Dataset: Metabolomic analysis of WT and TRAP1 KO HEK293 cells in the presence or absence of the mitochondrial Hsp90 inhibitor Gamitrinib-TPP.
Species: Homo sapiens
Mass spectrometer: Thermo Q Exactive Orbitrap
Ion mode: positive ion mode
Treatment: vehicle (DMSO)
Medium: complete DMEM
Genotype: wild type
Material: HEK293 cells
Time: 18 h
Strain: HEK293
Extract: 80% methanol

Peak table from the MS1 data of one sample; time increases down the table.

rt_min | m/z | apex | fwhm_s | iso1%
7.03 | 77.038 | 4.2e4 | 11 | -
7.03 | 190.107 | 4.0e4 | 27 | -
7.03 | 316.014 | 4.0e4 | 19 | -
7.03 | 455.069 | 3.1e4 | 14 | -
7.03 | 437.103 | 2.9e4 | 13 | -
7.03 | 187.058 | 2.4e4 | 18 | -
7.03 | 216.098 | 2.2e4 | 14 | -
7.03 | 164.107 | 2.0e4 | 48 | -
7.03 | 153.139 | 1.9e4 | 26 | -
7.05 | 289.103 | 2.3e5 | 15 | 17
7.05 | 167.084 | 2.0e5 | 14 | -
7.05 | 295.028 | 8.5e4 | 18 | -
7.05 | 103.054 | 7.3e4 | 7 | -
7.05 | 327.063 | 6.8e4 | 16 | -
7.05 | 258.170 | 5.9e4 | 86 | -
7.05 | 156.077 | 4.5e4 | 26 | -
7.05 | 194.085 | 4.2e4 | 24 | -
7.05 | 481.093 | 4.2e4 | 7 | -
7.05 | 435.138 | 3.4e4 | 11 | -
7.05 | 487.989 | 3.4e4 | 15 | -
7.05 | 188.068 | 3.3e4 | 14 | -
7.05 | 186.185 | 2.7e4 | 28 | -
7.05 | 172.097 | 2.7e4 | 32 | -
7.05 | 266.016 | 2.5e4 | 20 | -
7.05 | 313.082 | 2.4e4 | 16 | -
7.05 | 104.062 | 2.2e4 | 10 | -
7.05 | 111.092 | 2.2e4 | 168 | -
7.05 | 749.237 | 2.0e4 | 6 | -
7.05 | 245.060 | 1.8e4 | 13 | -
7.05 | 183.113 | 1.7e4 | 31 | -
7.07 | 123.055 | 2.6e5 | 7 | -
7.07 | 305.081 | 4.6e4 | 15 | -
7.07 | 166.100 | 4.4e4 | 12 | -
7.07 | 237.087 | 3.8e4 | 14 | -
7.07 | 148.076 | 3.5e4 | 16 | -
7.07 | 91.054 | 3.0e4 | 14 | -
7.07 | 531.996 | 2.9e4 | 13 | -
7.07 | 169.094 | 2.5e4 | 11 | -
7.09 | 245.149 | 4.1e4 | 14 | -
7.09 | 243.170 | 3.6e4 | 14 | -
7.09 | 484.229 | 3.4e4 | 7 | -
7.09 | 227.027 | 2.7e4 | 14 | -
7.09 | 150.063 | 2.7e4 | 14 | -
7.09 | 94.045 | 2.6e4 | 15 | -
7.09 | 154.086 | 2.2e4 | 45 | -
7.09 | 153.064 | 2.2e4 | 75 | -
7.09 | 174.149 | 1.8e4 | 37 | -
7.11 | 148.097 | 1.3e5 | 14 | -
7.11 | 103.087 | 1.3e5 | 208 | -
7.11 | 76.076 | 4.9e4 | 16 | -
7.11 | 148.043 | 4.1e4 | 16 | -
7.11 | 528.193 | 2.8e4 | 7 | -
7.11 | 154.061 | 2.4e4 | 37 | -
7.11 | 147.113 | 2.3e4 | 19 | -
7.11 | 544.170 | 1.8e4 | 9 | -
7.11 | 125.084 | 1.7e4 | 24 | -
7.14 | 139.098 | 1.7e5 | 19 | -
7.14 | 133.099 | 1.2e5 | 5 | -
7.14 | 152.071 | 6.3e4 | 34 | -
7.14 | 134.027 | 4.8e4 | 14 | -
7.14 | 506.211 | 3.5e4 | 7 | -
7.14 | 174.160 | 3.1e4 | 24 | -
7.14 | 439.112 | 2.5e4 | 7 | -
7.14 | 177.991 | 2.2e4 | 6 | -
7.14 | 515.219 | 2.1e4 | 5 | -
7.14 | 210.133 | 1.8e4 | 15 | -
7.16 | 106.086 | 1.1e5 | 19 | -
7.16 | 215.139 | 5.2e4 | 40 | -
7.16 | 379.171 | 4.5e4 | 11 | -
7.16 | 335.128 | 4.1e4 | 9 | -
7.16 | 423.135 | 3.1e4 | 7 | -
7.16 | 174.112 | 3.1e4 | 46 | -
7.16 | 610.184 | 2.8e4 | 9 | -
7.16 | 147.998 | 2.1e4 | 11 | -
7.16 | 395.149 | 1.8e4 | 6 | -
7.18 | 200.176 | 1.3e5 | 17 | -
7.18 | 363.127 | 1.2e5 | 12 | 23
7.18 | 160.097 | 5.5e4 | 20 | -
7.18 | 175.119 | 5.1e4 | 25 | -
7.18 | 376.154 | 4.5e4 | 7 | -
7.18 | 357.109 | 4.5e4 | 9 | -
7.18 | 89.071 | 3.9e4 | 185 | -
7.18 | 382.158 | 3.6e4 | 7 | -
7.18 | 132.066 | 3.6e4 | 32 | -
7.18 | 132.141 | 2.5e4 | 16 | -
7.18 | 143.107 | 2.4e4 | 9 | -
7.18 | 112.087 | 2.4e4 | 14 | -
7.18 | 202.144 | 2.1e4 | 12 | -
7.18 | 401.153 | 2.0e4 | 6 | -
7.20 | 450.245 | 5.0e4 | 9 | -
7.20 | 472.227 | 5.0e4 | 9 | -
7.20 | 85.028 | 4.8e4 | 5 | -
7.20 | 370.154 | 4.1e4 | 11 | -
7.20 | 510.186 | 2.5e4 | 9 | -
7.22 | 79.990 | 7.3e4 | 29 | -
7.22 | 164.071 | 6.1e4 | 16 | -
7.22 | 494.209 | 4.2e4 | 7 | -
7.22 | 124.076 | 4.0e4 | 9 | -
7.22 | 75.031 | 2.9e4 | 14 | -
7.22 | 153.066 | 2.2e4 | 15 | -
7.22 | 215.077 | 2.1e4 | 52 | -
7.24 | 345.187 | 1.2e5 | 11 | 11
7.24 | 416.260 | 1.1e5 | 10 | 33
7.24 | 438.242 | 7.9e4 | 10 | 45
7.24 | 172.116 | 5.5e4 | 129 | -
7.24 | 120.966 | 5.5e4 | 221 | -
7.24 | 256.120 | 5.4e4 | 15 | -
7.24 | 261.043 | 5.4e4 | 14 | -
7.24 | 476.202 | 5.1e4 | 6 | -
7.24 | 204.106 | 5.1e4 | 14 | -
7.24 | 240.065 | 3.6e4 | 75 | -
7.24 | 232.032 | 3.6e4 | 9 | -
7.24 | 134.060 | 2.9e4 | 19 | -
7.26 | 329.142 | 1.6e5 | 12 | 14
7.26 | 205.121 | 1.3e5 | 14 | -
7.26 | 348.174 | 9.5e4 | 12 | -
7.26 | 460.224 | 7.7e4 | 11 | -
7.26 | 326.192 | 7.0e4 | 11 | -
7.26 | 250.051 | 5.3e4 | 20 | -
7.26 | 257.116 | 5.2e4 | 16 | -
7.26 | 162.076 | 4.2e4 | 14 | -
7.26 | 145.050 | 4.1e4 | 11 | -
7.26 | 361.164 | 3.8e4 | 9 | -
7.26 | 228.232 | 2.8e4 | 10 | -
7.28 | 258.074 | 2.5e5 | 7 | -
7.28 | 342.170 | 1.3e5 | 12 | 22
7.28 | 118.081 | 1.0e5 | 6 | -
7.28 | 364.152 | 9.1e4 | 12 | -
7.28 | 217.092 | 8.7e4 | 15 | -
7.28 | 85.028 | 8.2e4 | 6 | -
7.28 | 367.169 | 4.8e4 | 12 | -
7.28 | 274.113 | 2.4e4 | 15 | -
7.30 | 118.081 | 1.2e5 | 7 | -
7.30 | 132.092 | 1.2e5 | 10 | -
7.30 | 192.040 | 1.0e5 | 16 | -
7.30 | 132.113 | 8.2e4 | 10 | -
7.30 | 167.032 | 3.4e4 | 12 | -
7.30 | 209.103 | 2.8e4 | 16 | -
7.30 | 127.123 | 2.8e4 | 10 | -
7.30 | 309.042 | 2.4e4 | 7 | -
7.32 | 307.044 | 2.3e5 | 11 | -
7.32 | 204.110 | 1.3e5 | 12 | 17
7.32 | 368.055 | 9.1e4 | 12 | -
7.32 | 373.182 | 8.2e4 | 11 | 31
7.32 | 332.096 | 7.2e4 | 12 | -
7.32 | 207.081 | 6.4e4 | 32 | -
7.32 | 417.158 | 5.7e4 | 10 | -
7.32 | 346.073 | 4.7e4 | 9 | -
7.32 | 157.134 | 3.1e4 | 25 | -
7.32 | 221.115 | 2.9e4 | 10 | -
7.32 | 349.176 | 2.9e4 | 10 | -
7.32 | 175.108 | 2.6e4 | 15 | -
7.32 | 461.226 | 2.3e4 | 9 | -
7.34 | 118.090 | 1.6e5 | 17 | -
7.34 | 269.088 | 1.5e5 | 16 | -
7.34 | 202.108 | 1.4e5 | 16 | -
7.34 | 184.097 | 8.6e4 | 16 | -
7.34 | 395.164 | 7.4e4 | 11 | 25
7.34 | 303.191 | 3.9e4 | 6 | -
7.34 | 349.059 | 3.3e4 | 16 | -
7.34 | 321.202 | 3.2e4 | 11 | -
7.34 | 548.240 | 2.4e4 | 9 | -
7.36 | 119.083 | 8.8e4 | 16 | -
7.36 | 299.091 | 4.9e4 | 12 | -
7.36 | 411.142 | 3.9e4 | 16 | -
7.36 | 283.114 | 3.7e4 | 14 | -
7.36 | 322.040 | 3.5e4 | 12 | -
7.36 | 389.161 | 3.1e4 | 9 | -
7.36 | 204.148 | 2.3e4 | 7 | -
7.36 | 366.917 | 2.0e4 | 41 | -
7.36 | 310.129 | 1.8e4 | 13 | -
7.38 | 235.165 | 1.7e5 | 11 | -
7.38 | 304.074 | 4.8e4 | 14 | -
7.38 | 483.193 | 4.1e4 | 9 | -
7.38 | 180.044 | 2.7e4 | 6 | -
7.38 | 177.135 | 2.4e4 | 11 | -
7.38 | 181.095 | 2.4e4 | 7 | -
7.38 | 505.174 | 2.2e4 | 7 | -
7.38 | 327.077 | 2.0e4 | 7 | -
7.38 | 220.109 | 1.9e4 | 7 | -
7.40 | 324.090 | 5.4e4 | 12 | -
7.40 | 265.085 | 4.4e4 | 16 | -
7.40 | 346.085 | 4.1e4 | 12 | -
7.40 | 340.068 | 3.1e4 | 12 | -
7.40 | 367.059 | 2.3e4 | 17 | -
7.40 | 207.124 | 2.1e4 | 17 | -
7.42 | 280.056 | 6.5e4 | 15 | -
7.42 | 304.008 | 2.5e4 | 8 | -
7.42 | 392.288 | 2.4e4 | 17 | -
7.42 | 86.024 | 2.3e4 | 15 | -
7.42 | 209.078 | 2.1e4 | 48 | -
7.44 | 118.091 | 1.9e5 | 14 | -
7.44 | 118.083 | 1.3e5 | 6 | -
7.44 | 209.092 | 7.8e4 | 15 | -
7.44 | 118.093 | 4.0e4 | 15 | -
7.44 | 234.918 | 2.2e4 | 11 | -
7.44 | 239.149 | 1.9e4 | 69 | -
7.44 | 115.050 | 1.8e4 | 25 | -
7.47 | 74.060 | 2.3e5 | 75 | -
7.47 | 305.124 | 1.4e5 | 17 | -
